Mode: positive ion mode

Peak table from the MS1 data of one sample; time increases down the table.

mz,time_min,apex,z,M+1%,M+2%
685.554,16.46,2.7e1,-,-,-
521.435,16.46,2.5e1,-,-,-
523.453,16.46,2.3e1,-,-,-
552.501,16.47,7.0e1,-,-,-
561.468,16.47,3.7e1,-,-,-
549.466,16.47,3.3e1,-,-,-
494.447,16.47,2.4e1,-,-,-
613.134,16.47,2.3e1,-,-,-
604.529,16.48,7.6e1,-,-,-
618.544,16.48,7.4e1,-,-,-
646.572,16.48,6.9e1,-,-,-
676.602,16.48,5.1e1,-,-,-
577.508,16.48,3.8e1,-,-,-
522.461,16.48,3.8e1,-,-,-
657.565,16.48,3.1e1,-,-,-
511.462,16.48,3.1e1,-,-,-
503.385,16.48,1.4e1,-,-,-
564.512,16.49,7.0e1,-,-,-
624.582,16.49,6.0e1,-,-,-
617.540,16.49,4.3e1,-,-,-
563.480,16.49,3.5e1,-,-,-
538.483,16.50,5.5e1,-,-,-
605.524,16.50,5.4e1,-,-,-
673.576,16.50,3.1e1,-,-,-
547.446,16.50,2.3e1,-,-,-
735.652,16.50,2.3e1,-,-,-
712.607,16.50,2.2e1,-,-,-
616.524,16.51,6.3e1,-,-,-
630.555,16.51,5.5e1,-,-,-
605.536,16.51,4.6e1,-,-,-
661.587,16.51,3.6e1,-,-,-
112.019,16.51,3.0e1,-,-,-
615.091,16.51,1.9e1,-,-,-
590.516,16.51,7.1e1,-,-,-
658.567,16.51,6.5e1,-,-,-
676.618,16.51,4.9e1,-,-,-
595.543,16.51,4.5e1,-,-,-
631.545,16.51,4.2e1,-,-,-
570.552,16.51,3.7e1,-,-,-
520.448,16.51,3.5e1,-,-,-
